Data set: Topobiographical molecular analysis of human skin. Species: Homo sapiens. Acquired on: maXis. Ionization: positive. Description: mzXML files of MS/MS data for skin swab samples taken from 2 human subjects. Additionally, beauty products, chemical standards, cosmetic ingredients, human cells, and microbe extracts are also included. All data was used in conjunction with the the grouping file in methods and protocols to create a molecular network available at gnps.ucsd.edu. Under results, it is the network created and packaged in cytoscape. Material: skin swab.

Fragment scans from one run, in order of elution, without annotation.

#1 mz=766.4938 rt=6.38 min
-----
133.0846[447]
163.1054[361]
187.1485[238]
206.1517[238]
212.1320[276]
219.1386[228]
221.1373[238]
337.1042[352]
377.9371[228]
419.7487[238]
685.3752[285]
749.5047[999]
750.5128[619]
751.4991[305]
-----

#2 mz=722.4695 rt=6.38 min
-----
139.1116[224]
170.0892[276]
247.2027[508]
255.1673[224]
337.1002[250]
365.1333[887]
379.1500[999]
380.1469[293]
485.3508[224]
527.2367[224]
552.3027[258]
643.4398[215]
705.4661[852]
706.4759[370]
-----

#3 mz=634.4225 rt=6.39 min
-----
107.0456[145]
147.0828[170]
158.9017[145]
163.1045[157]
309.1923[151]
319.2209[232]
337.1020[993]
338.1039[195]
491.2801[163]
507.1264[145]
573.4096[151]
617.4241[999]
618.4241[408]
619.4338[214]
-----

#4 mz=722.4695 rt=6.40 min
-----
121.0642[135]
125.0618[125]
177.1093[230]
247.2051[400]
265.1686[260]
309.1828[125]
335.2577[130]
353.2092[175]
365.1310[444]
379.1494[999]
380.1560[250]
705.4752[544]
706.4783[325]
707.4767[160]
-----

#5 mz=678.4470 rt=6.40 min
-----
133.0852[65]
163.0714[43]
163.1096[41]
175.0970[35]
247.2038[70]
337.1010[597]
338.1057[78]
339.1099[36]
365.1334[999]
366.1375[190]
379.1449[38]
597.3298[41]
661.4489[214]
662.4525[119]
-----

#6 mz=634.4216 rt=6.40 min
-----
102.0674[114]
133.0854[151]
221.1366[125]
247.2060[121]
319.2298[107]
321.1608[154]
337.1034[999]
338.1075[224]
353.2018[143]
491.2827[235]
530.3732[114]
617.4230[595]
618.4273[231]
619.4406[151]
-----

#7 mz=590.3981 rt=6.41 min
-----
105.0312[170]
111.0357[177]
121.0611[245]
123.0401[177]
149.1274[272]
235.1278[319]
247.2035[197]
265.1658[177]
337.0970[204]
365.1247[224]
485.3523[190]
519.2101[190]
573.3929[999]
574.4005[367]
-----

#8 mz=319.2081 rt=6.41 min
-----
105.0336[883]
106.0319[883]
123.1129[730]
150.0563[999]
169.1105[768]
171.1332[730]
177.0936[845]
208.1175[883]
227.1691[807]
233.0834[883]
237.0522[768]
256.1306[883]
302.2435[730]
313.0570[730]
-----

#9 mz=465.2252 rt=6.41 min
-----
105.0374[39]
161.1099[45]
187.0968[41]
246.2026[48]
256.9744[43]
270.9958[41]
309.0771[39]
338.2033[46]
365.3168[67]
385.2889[999]
386.2920[260]
419.1706[53]
433.6584[45]
463.3010[411]
-----

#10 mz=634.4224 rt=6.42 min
-----
132.0880[93]
133.0859[193]
177.1093[120]
219.1230[91]
247.2057[118]
291.2275[134]
292.2402[109]
297.1677[95]
337.1021[646]
379.2913[100]
491.2871[104]
492.2821[122]
617.4233[999]
618.4227[251]
-----

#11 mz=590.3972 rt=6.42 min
-----
121.0621[131]
133.0811[168]
169.9985[102]
177.1090[434]
187.0806[102]
221.1342[146]
245.1120[98]
265.1637[142]
291.2277[168]
447.2586[131]
448.2425[113]
485.3432[106]
573.4007[999]
574.4033[416]
-----

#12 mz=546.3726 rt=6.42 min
-----
119.0852[105]
133.0839[190]
149.1298[101]
177.1125[163]
249.8944[101]
291.2304[194]
335.2600[151]
337.0992[197]
403.2263[345]
426.0451[105]
441.3159[132]
529.3707[999]
530.3766[345]
538.5039[128]
-----

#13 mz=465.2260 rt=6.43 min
-----
188.1071[74]
191.0993[68]
237.2114[68]
270.1423[68]
270.9828[74]
295.0135[71]
363.2979[71]
364.3293[65]
365.3102[105]
370.7310[65]
373.2212[71]
385.2910[999]
386.2967[191]
463.3019[938]
-----

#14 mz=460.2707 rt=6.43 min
-----
124.9866[87]
166.0889[185]
195.1187[247]
208.0573[87]
257.2567[90]
291.2321[101]
315.1747[411]
316.1777[104]
363.3076[999]
364.3104[181]
436.0963[101]
441.3194[376]
442.3209[188]
458.3745[94]
-----

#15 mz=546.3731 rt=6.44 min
-----
121.0633[98]
133.0834[98]
165.0887[70]
177.1081[70]
209.1212[68]
247.2017[96]
279.1621[76]
291.2260[179]
335.2555[148]
337.1031[72]
403.2301[159]
529.3679[999]
530.3735[297]
531.3788[102]
-----

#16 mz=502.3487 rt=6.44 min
-----
123.0732[80]
133.0838[159]
209.1182[126]
247.2007[120]
273.2194[133]
291.2309[196]
305.2164[96]
359.2020[999]
360.2049[176]
406.0900[83]
485.3441[946]
486.3458[209]
487.3523[123]
497.2669[86]
-----

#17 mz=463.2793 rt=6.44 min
-----
123.1151[213]
195.1219[233]
197.1266[213]
215.0901[233]
245.9157[213]
291.2638[233]
323.9388[252]
364.3123[213]
375.2019[233]
378.2040[213]
385.2869[999]
386.2857[310]
439.2574[233]
442.2020[223]
-----

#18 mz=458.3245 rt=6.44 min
-----
89.0346[72]
121.0645[91]
133.0857[111]
165.0898[69]
177.1083[174]
209.1130[105]
255.9079[77]
291.2321[108]
315.1771[999]
316.1802[102]
363.3109[130]
364.3199[69]
441.3166[476]
442.3169[169]
-----

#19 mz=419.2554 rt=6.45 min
-----
105.0310[591]
128.1466[296]
163.0727[999]
164.0797[324]
171.1332[310]
176.9400[296]
221.1193[366]
285.1479[338]
329.1915[394]
365.1518[479]
365.1837[310]
377.0565[352]
401.2141[394]
417.1851[647]
-----

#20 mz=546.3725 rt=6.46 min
-----
118.0763[96]
133.0830[152]
177.1100[167]
221.1356[94]
247.2045[75]
253.1382[79]
291.2294[210]
335.2544[205]
337.1024[166]
403.2297[427]
404.2333[82]
529.3705[999]
530.3731[316]
531.3758[114]
-----

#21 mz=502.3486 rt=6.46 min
-----
121.0628[94]
133.0843[91]
165.0882[63]
247.2054[85]
253.1414[94]
272.1557[71]
291.2283[172]
292.2326[65]
335.2597[75]
359.2043[653]
360.2105[120]
361.2110[69]
485.3444[999]
486.3484[312]
-----

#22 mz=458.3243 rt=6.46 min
-----
107.0498[106]
121.0621[136]
133.0841[214]
165.0883[108]
177.1061[90]
209.1159[122]
247.2016[90]
291.2278[124]
315.1772[999]
316.1819[331]
335.2524[108]
363.3118[122]
441.3187[815]
442.3239[272]
-----

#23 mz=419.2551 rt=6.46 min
-----
105.0315[271]
143.0481[139]
144.0772[133]
151.0076[133]
157.0975[133]
163.0728[999]
164.0762[225]
179.0035[133]
232.1313[127]
252.9586[127]
298.0929[150]
330.0903[133]
341.2581[127]
401.2167[243]
-----

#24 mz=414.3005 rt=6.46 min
-----
121.0646[69]
121.1027[72]
127.1470[65]
133.0861[113]
163.0769[72]
165.0897[173]
177.0849[72]
209.1134[120]
271.0810[62]
271.1524[999]
272.1575[302]
273.1669[90]
291.2296[85]
397.2928[309]
-----

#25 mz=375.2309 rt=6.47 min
-----
128.9897[749]
149.0594[856]
177.0855[749]
195.1181[571]
223.8403[749]
246.1465[749]
251.0460[856]
251.0681[785]
344.1916[749]
352.6975[999]
-----

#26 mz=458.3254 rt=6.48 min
-----
91.0532[72]
133.0836[157]
177.1172[142]
209.1189[81]
227.1265[85]
291.2313[103]
295.2643[78]
315.1779[999]
316.1796[181]
371.1565[94]
435.0880[124]
441.3205[525]
442.3198[253]
443.3190[87]
-----

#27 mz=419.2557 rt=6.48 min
-----
105.0353[324]
133.0839[272]
141.1143[337]
163.0724[999]
171.1306[259]
248.1218[272]
273.1734[441]
284.0880[285]
329.8411[298]
331.2146[272]
350.2375[285]
391.9915[324]
401.2198[389]
417.1888[532]
-----

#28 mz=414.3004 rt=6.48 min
-----
116.0499[64]
121.0611[103]
127.1425[67]
177.1137[105]
183.1018[61]
201.1104[67]
223.1745[67]
265.2209[61]
271.1510[999]
272.1513[314]
273.1611[67]
323.1378[72]
397.2965[189]
398.2995[75]
-----

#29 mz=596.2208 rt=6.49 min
-----
105.0318[372]
133.0854[68]
149.0575[519]
150.0613[112]
163.0728[999]
164.0742[205]
193.0836[348]
194.0867[85]
221.1133[151]
341.1004[290]
342.1074[122]
365.1361[83]
369.1290[122]
399.1384[99]
-----

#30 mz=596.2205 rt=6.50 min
-----
105.0314[591]
149.0572[575]
150.0636[96]
163.0746[999]
177.0907[154]
193.0844[748]
194.0863[173]
221.1149[96]
337.1094[129]
341.0984[463]
342.1028[215]
343.1064[96]
369.1264[157]
399.1414[161]
-----

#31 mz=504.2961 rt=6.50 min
-----
133.0833[116]
177.1099[116]
213.2238[103]
221.1340[119]
298.7350[79]
335.2509[89]
365.1291[79]
407.3368[999]
408.3399[176]
409.3375[125]
424.3575[485]
485.3454[230]
486.3475[162]
502.3205[100]
-----

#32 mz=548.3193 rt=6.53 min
-----
115.9646[88]
177.1131[165]
283.1740[182]
337.0994[151]
403.2201[134]
451.3602[959]
452.3626[194]
468.3872[999]
469.3903[288]
470.3918[208]
526.9834[120]
529.3724[330]
530.3748[145]
546.3941[250]
-----

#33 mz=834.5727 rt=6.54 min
-----
365.1329[377]
377.8252[377]
378.1963[396]
441.2430[396]
452.8872[434]
503.3147[377]
538.7991[396]
635.3842[754]
654.8271[396]
720.6761[396]
774.5615[528]
817.5867[999]
818.5923[566]
819.5737[396]
-----

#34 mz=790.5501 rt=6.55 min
-----
131.0686[247]
133.0847[516]
146.0960[281]
147.1119[258]
221.1387[258]
271.2578[393]
309.1863[426]
337.0976[269]
348.2201[258]
398.2833[292]
748.2950[292]
773.5665[999]
774.5692[460]
775.5613[482]
-----

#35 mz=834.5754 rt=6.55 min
-----
203.0067[644]
211.1314[709]
221.1516[806]
322.8198[644]
346.1493[709]
417.2273[677]
480.5711[806]
497.5685[741]
620.3516[773]
745.4045[999]
757.0768[709]
817.5989[838]
831.8397[709]
832.5887[709]
-----

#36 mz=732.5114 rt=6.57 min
-----
149.0570[274]
161.1150[296]
169.1985[274]
177.1117[274]
221.1301[307]
257.2490[461]
359.3148[307]
365.1230[307]
548.3386[406]
715.5249[999]
716.5262[790]
726.4915[362]
729.5283[560]
730.5380[494]
-----

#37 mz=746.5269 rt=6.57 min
-----
133.0849[749]
161.1175[289]
177.1118[315]
227.1302[302]
251.0807[381]
265.1659[302]
337.1075[381]
365.1328[329]
402.9870[289]
467.4000[289]
550.3471[329]
729.5333[999]
730.4932[381]
730.5380[368]
-----

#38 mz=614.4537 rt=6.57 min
-----
145.0140[276]
176.8210[287]
189.0387[402]
207.0536[402]
221.1347[299]
233.0669[677]
290.0267[345]
313.2083[379]
455.3235[299]
499.3530[436]
533.3444[356]
570.2958[390]
597.4539[999]
611.8931[299]
-----

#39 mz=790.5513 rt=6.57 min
-----
135.1031[530]
161.1124[408]
167.1102[509]
175.0962[428]
177.1076[999]
179.0008[509]
221.1387[591]
233.0653[469]
261.1055[428]
311.0692[469]
405.0681[489]
431.2646[428]
593.3668[428]
773.5645[897]
-----

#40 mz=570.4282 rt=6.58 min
-----
177.1081[195]
265.1586[156]
371.2271[283]
395.1035[117]
403.3423[112]
428.2477[122]
524.2875[117]
535.3621[122]
538.9839[112]
551.4182[156]
553.4286[999]
554.4337[161]
555.4268[171]
561.3341[117]
-----

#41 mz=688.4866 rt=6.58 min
-----
133.0811[294]
183.0964[184]
221.1348[264]
251.0429[184]
307.1856[184]
315.2772[184]
337.0986[345]
353.2130[235]
365.1256[250]
367.2154[191]
375.2482[206]
671.4871[999]
672.4999[404]
685.5084[301]
-----

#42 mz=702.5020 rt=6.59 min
-----
105.0293[209]
133.0850[199]
163.0764[225]
177.1112[314]
221.1369[157]
271.2625[204]
309.1854[194]
315.2886[262]
337.0969[204]
343.1534[262]
365.1330[947]
503.3028[188]
685.5074[999]
686.5140[309]
-----

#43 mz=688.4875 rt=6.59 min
-----
111.0504[207]
155.1747[207]
175.0936[241]
177.1100[370]
178.9955[327]
221.1283[379]
257.2467[215]
279.7085[224]
365.1313[319]
485.3052[215]
671.4904[999]
672.4869[233]
685.5035[448]
686.5296[500]
-----

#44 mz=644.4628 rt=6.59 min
-----
133.0848[242]
149.0570[168]
177.1109[310]
245.0808[173]
257.2441[258]
301.2685[189]
353.2152[189]
371.2227[179]
459.2785[310]
561.3932[615]
562.3976[500]
627.4692[999]
628.4675[594]
641.4794[284]
-----

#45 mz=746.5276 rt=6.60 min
-----
131.0709[396]
133.0816[555]
163.0258[349]
165.0911[428]
177.1079[317]
251.0410[444]
283.0167[349]
309.1889[777]
365.1333[317]
395.2654[444]
500.1306[365]
664.3447[365]
729.5299[999]
730.5299[539]
-----

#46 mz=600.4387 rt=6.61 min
-----
133.0844[345]
169.1917[169]
177.1101[286]
257.2470[193]
301.2691[161]
327.1990[161]
353.2180[134]
365.1339[231]
415.2502[280]
517.3700[184]
583.4396[999]
584.4387[602]
585.4289[134]
597.4564[169]
-----

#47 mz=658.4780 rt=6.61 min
-----
133.0819[231]
177.1084[171]
233.0682[231]
315.2976[213]
321.1252[190]
365.1299[278]
446.2856[190]
459.2853[190]
561.3933[999]
562.4035[389]
577.3619[162]
578.3765[190]
641.4802[661]
642.4792[481]
-----

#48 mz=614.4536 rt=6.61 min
-----
133.0831[524]
145.1028[138]
177.1116[215]
265.1581[160]
315.2852[292]
327.1996[144]
337.1018[177]
415.2522[320]
416.2553[270]
463.2183[149]
597.4553[999]
598.4589[911]
599.4546[199]
611.0718[160]
-----

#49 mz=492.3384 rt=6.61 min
-----
102.0696[177]
111.1112[207]
124.0787[177]
149.0570[231]
199.1219[189]
337.0985[231]
392.7457[213]
393.2452[302]
395.2195[491]
483.8474[999]
484.3470[692]
484.8510[485]
486.3230[496]
486.8309[225]
-----

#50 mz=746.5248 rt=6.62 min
-----
133.0861[213]
160.9963[148]
183.2098[148]
233.0730[166]
387.1882[166]
434.1097[166]
511.3484[148]
547.3289[171]
605.4330[136]
646.5150[183]
649.4507[999]
650.4552[166]
729.5331[443]
730.5449[219]
-----

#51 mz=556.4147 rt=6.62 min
-----
127.1470[93]
133.0832[420]
177.1101[280]
213.2186[115]
221.1352[106]
257.2440[142]
265.1609[159]
301.2708[242]
371.2253[291]
450.2677[117]
539.4122[999]
540.4147[428]
541.4144[93]
554.4293[87]
-----

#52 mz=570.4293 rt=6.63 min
-----
133.0833[196]
177.1104[185]
221.1366[88]
222.1361[67]
265.1657[67]
271.2581[123]
315.2857[73]
371.2234[164]
372.2274[198]
509.4076[90]
553.4285[999]
554.4297[349]
555.4351[93]
568.4523[62]
-----

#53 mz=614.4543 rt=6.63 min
-----
113.1300[92]
221.1386[143]
265.1614[205]
271.2602[140]
315.2946[147]
337.1075[109]
397.2442[116]
415.2487[198]
426.1435[89]
560.3450[102]
597.4529[999]
598.4594[368]
599.4623[95]
612.3995[89]
-----

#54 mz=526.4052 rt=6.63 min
-----
133.0847[116]
177.1102[75]
221.1355[75]
233.1835[64]
239.1485[116]
250.9640[64]
309.1945[94]
315.2820[75]
327.1997[534]
328.2008[192]
337.2664[98]
509.4010[999]
510.4044[324]
511.4073[91]
-----

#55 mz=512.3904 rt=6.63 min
-----
133.0838[214]
177.1092[235]
199.1210[60]
213.2156[66]
221.1338[74]
257.2471[140]
265.1636[73]
301.2705[114]
327.1997[191]
328.2025[69]
495.3869[999]
496.3918[239]
497.3918[70]
505.8600[73]
-----

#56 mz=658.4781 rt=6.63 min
-----
133.0830[342]
177.1115[267]
183.2111[169]
233.0632[192]
295.1515[127]
315.2891[150]
365.1427[155]
397.2363[173]
459.2809[234]
460.2827[127]
491.4098[122]
561.3914[136]
641.4825[999]
642.4822[497]
-----

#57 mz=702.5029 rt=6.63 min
-----
105.0312[184]
133.0861[199]
163.0720[219]
177.1107[204]
207.0490[179]
221.1401[149]
225.1509[159]
357.2336[214]
365.1342[706]
605.4220[999]
606.4267[393]
685.5077[686]
686.5156[388]
687.5103[239]
-----

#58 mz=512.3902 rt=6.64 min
-----
133.0843[295]
177.1102[283]
213.2205[68]
221.1339[117]
257.2469[91]
301.2691[145]
302.2746[72]
309.1915[84]
327.1985[237]
328.2064[67]
495.3848[999]
496.3873[307]
497.3987[84]
510.4066[78]
-----

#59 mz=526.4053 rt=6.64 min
-----
133.0835[154]
177.1105[137]
221.1351[143]
239.1450[70]
265.1672[59]
271.2640[88]
315.2904[84]
327.1951[360]
328.2015[135]
329.2007[72]
494.3097[90]
507.3773[63]
509.4008[999]
510.4035[242]
-----

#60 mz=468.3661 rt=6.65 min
-----
133.0834[366]
177.1075[117]
221.1357[155]
257.2463[148]
265.1629[48]
283.1721[276]
284.1746[101]
301.2714[95]
362.2148[102]
371.2358[51]
407.3330[62]
451.3619[999]
452.3648[304]
453.3708[53]
-----

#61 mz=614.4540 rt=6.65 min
-----
133.0844[142]
177.1080[128]
183.2067[191]
221.1324[111]
271.2545[125]
309.1838[125]
315.2894[135]
327.2032[97]
337.1063[201]
353.2126[128]
415.2510[350]
509.3991[132]
597.4545[999]
598.4607[295]
-----

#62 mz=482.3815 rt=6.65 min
-----
133.0834[122]
177.1109[164]
178.1130[55]
195.1254[43]
221.1337[126]
271.2603[107]
283.1713[392]
284.1782[62]
315.2814[77]
421.3575[43]
434.2548[45]
465.3759[999]
466.3777[340]
468.3803[51]
-----

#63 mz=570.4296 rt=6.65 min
-----
133.0839[156]
172.0369[56]
177.1105[152]
179.1178[64]
183.2115[64]
228.2451[55]
271.2576[58]
315.2872[82]
327.1971[92]
371.2269[353]
384.7470[55]
553.4274[999]
554.4303[276]
555.4387[136]
-----

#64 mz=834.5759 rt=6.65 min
-----
133.0809[113]
145.0162[75]
145.9710[91]
221.1404[82]
365.1274[101]
400.2735[75]
733.5514[129]
737.4985[999]
738.5027[496]
739.5183[97]
817.5817[468]
817.6510[94]
818.5925[123]
819.5901[97]
-----

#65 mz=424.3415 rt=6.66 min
-----
117.0906[45]
133.0852[212]
134.0855[43]
177.1079[73]
213.2196[54]
221.1334[83]
239.1452[349]
240.1469[71]
257.2430[83]
258.2531[48]
301.2697[84]
318.1890[48]
407.3330[999]
408.3405[165]
-----

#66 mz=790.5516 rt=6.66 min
-----
123.1195[165]
133.0845[378]
221.1366[244]
233.0653[311]
271.2601[238]
397.2404[165]
403.3463[177]
547.3336[165]
573.3767[213]
591.3552[238]
693.4752[999]
694.4697[317]
773.5623[829]
774.5588[634]
-----

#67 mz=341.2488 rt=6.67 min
-----
105.0316[308]
106.0361[44]
107.8990[51]
123.0445[42]
163.0730[999]
164.0771[36]
196.9369[40]
239.1384[46]
274.9179[42]
301.1627[53]
339.1028[55]
339.1716[46]
339.2122[42]
-----

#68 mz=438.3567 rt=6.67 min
-----
133.0830[281]
144.0772[59]
177.1104[106]
183.2075[85]
188.1045[72]
227.2351[55]
230.8156[57]
239.1473[584]
240.1492[131]
340.2049[87]
393.2168[55]
421.3503[999]
422.3517[353]
423.3559[108]
-----

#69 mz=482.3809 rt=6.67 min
-----
107.0889[72]
127.1471[175]
133.0835[157]
177.1090[255]
218.0922[67]
221.1408[92]
271.2596[62]
283.1735[719]
284.1732[215]
315.2859[145]
450.2764[105]
465.3773[999]
466.3788[282]
467.3786[67]
-----

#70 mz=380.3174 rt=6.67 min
-----
133.0852[225]
134.0858[112]
135.0429[67]
169.1915[107]
177.1079[220]
195.1196[496]
196.1250[110]
257.2423[96]
275.2559[102]
363.3080[999]
364.3104[297]
365.1420[64]
365.3124[94]
366.3283[64]
-----

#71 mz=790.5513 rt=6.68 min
-----
133.0828[615]
221.1370[242]
222.1332[333]
259.0823[292]
267.1737[242]
353.2158[393]
377.1802[242]
400.7590[252]
505.2570[252]
591.3514[303]
693.4796[565]
773.5555[999]
774.5622[746]
775.5764[393]
-----

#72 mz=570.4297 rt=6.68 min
-----
133.0878[120]
177.1117[118]
221.1350[106]
239.1497[72]
265.1601[98]
271.2653[72]
315.2854[138]
327.1985[64]
371.2237[223]
372.2286[74]
553.4283[999]
554.4348[301]
555.4299[90]
568.4333[90]
-----

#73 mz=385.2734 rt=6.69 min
-----
124.0788[633]
133.0822[999]
143.0862[658]
145.0164[487]
177.1101[707]
200.1276[560]
211.0736[463]
236.0340[463]
247.9434[560]
251.1626[560]
285.1614[536]
303.1880[585]
310.0636[487]
361.2507[463]
-----

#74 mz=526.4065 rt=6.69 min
-----
133.0838[141]
177.1099[153]
183.2109[72]
239.1431[90]
271.2645[64]
283.1737[107]
309.1831[71]
315.2832[74]
327.2003[350]
328.2023[169]
491.3941[77]
509.4021[999]
510.4070[386]
511.4107[103]
-----

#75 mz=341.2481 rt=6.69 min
-----
105.0312[349]
106.0320[86]
163.0735[999]
163.1351[50]
164.0847[119]
165.1576[44]
171.0344[55]
179.0514[48]
215.0144[48]
225.0615[48]
285.9745[50]
289.2011[46]
339.1069[134]
339.3473[46]
-----

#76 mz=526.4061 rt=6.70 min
-----
133.0840[198]
177.1112[257]
221.1393[86]
227.2307[78]
239.1460[74]
265.1637[177]
271.2618[143]
315.2870[91]
327.1983[447]
328.2079[137]
365.1288[76]
509.4016[999]
510.4048[662]
511.4127[74]
-----

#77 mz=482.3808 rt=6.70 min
-----
133.0849[295]
153.0521[49]
177.1092[154]
183.2078[71]
195.1220[69]
221.1317[135]
243.1475[97]
271.2609[61]
272.2638[91]
283.1724[694]
284.1743[103]
465.3758[999]
466.3796[313]
467.3766[83]
-----

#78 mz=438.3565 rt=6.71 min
-----
103.0782[55]
127.1448[108]
133.0841[156]
177.1105[75]
184.2092[60]
221.1328[82]
231.1237[75]
239.1466[997]
240.1525[171]
241.1533[60]
340.2048[60]
421.3510[999]
422.3520[250]
423.3648[89]
-----

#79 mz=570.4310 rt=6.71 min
-----
117.0883[75]
133.0850[157]
177.1075[106]
183.2057[66]
221.1367[104]
265.1638[80]
309.1927[71]
315.2856[111]
371.2262[308]
509.4080[99]
527.9859[77]
553.4272[999]
554.4315[362]
555.4373[121]
-----

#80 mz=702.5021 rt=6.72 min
-----
221.1340[105]
227.2470[91]
265.1593[105]
309.1749[105]
343.1510[82]
353.2101[132]
365.1342[442]
422.1658[126]
503.3068[149]
504.3116[100]
641.4896[117]
685.5058[999]
686.5173[255]
687.5125[91]
-----

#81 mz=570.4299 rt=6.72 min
-----
133.0854[235]
177.1078[131]
183.2101[91]
221.1362[65]
227.2315[75]
265.1606[104]
315.2897[81]
359.3033[65]
371.2263[414]
372.2277[194]
466.3846[59]
553.4280[999]
554.4315[365]
555.4412[91]
-----

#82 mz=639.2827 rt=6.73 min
-----
133.0845[70]
135.0960[52]
161.1149[54]
177.1097[78]
221.1347[42]
325.1954[999]
326.1993[205]
327.1994[43]
328.1976[52]
337.1032[863]
338.1062[150]
459.2788[67]
597.4564[48]
636.4175[60]
-----

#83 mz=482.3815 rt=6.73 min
-----
127.1470[43]
133.0841[210]
151.0956[46]
155.0954[46]
177.1119[220]
212.1320[45]
221.1378[46]
271.2600[52]
283.1729[574]
284.1754[121]
381.2077[45]
421.3522[83]
465.3761[999]
466.3765[246]
-----

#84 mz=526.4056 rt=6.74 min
-----
133.0840[222]
177.1105[129]
183.2080[76]
221.1355[76]
227.2410[39]
265.1611[38]
271.2589[42]
283.1745[61]
315.2848[89]
327.1986[628]
328.2022[96]
509.4006[999]
510.4057[271]
511.4102[85]
-----

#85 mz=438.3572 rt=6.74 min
-----
133.0839[193]
151.0931[61]
177.1099[220]
183.2101[155]
184.2100[56]
195.1198[99]
239.1475[999]
240.1506[171]
326.2795[56]
338.1725[67]
357.2297[56]
421.3497[894]
422.3543[330]
423.3633[105]
-----

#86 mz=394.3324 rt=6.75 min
-----
127.1470[94]
133.0831[159]
149.0181[48]
151.0963[44]
155.1028[67]
177.1130[63]
195.1211[999]
196.1217[157]
209.0477[50]
269.0127[48]
313.3242[48]
377.3214[631]
378.3252[136]
379.3284[48]
-----

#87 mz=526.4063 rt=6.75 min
-----
133.0832[141]
134.0863[31]
177.1100[141]
183.2080[37]
221.1371[104]
271.2603[64]
283.1783[41]
315.2877[52]
316.2908[23]
327.1993[390]
328.2026[65]
509.4024[999]
510.4064[255]
511.4097[46]
-----

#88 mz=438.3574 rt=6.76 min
-----
133.0841[287]
151.0937[47]
177.1086[113]
183.2110[91]
221.1355[47]
227.2323[34]
239.1464[938]
240.1525[138]
274.1732[33]
315.2814[54]
421.3519[999]
421.4203[42]
422.3522[161]
423.3537[73]
-----

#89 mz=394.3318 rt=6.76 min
-----
105.0311[71]
113.1305[48]
133.0832[182]
177.0890[78]
177.1114[50]
183.0963[45]
183.2066[63]
195.1207[999]
196.1222[179]
227.2370[66]
252.0455[43]
349.1740[48]
377.3253[749]
378.3265[119]
-----

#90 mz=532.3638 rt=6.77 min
-----
133.0889[856]
177.1118[928]
191.0141[892]
209.9571[714]
227.9278[785]
233.1015[999]
265.1603[749]
323.1591[749]
353.7361[714]
355.2110[714]
444.4268[714]
452.5063[714]
466.5103[820]
529.3809[820]
-----

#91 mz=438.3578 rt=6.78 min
-----
133.0837[237]
151.0927[39]
177.1108[135]
178.1227[32]
183.2085[44]
221.1374[107]
239.1469[999]
240.1508[165]
271.2595[48]
315.2869[53]
377.3280[31]
421.3489[939]
422.3528[194]
423.3543[65]
-----
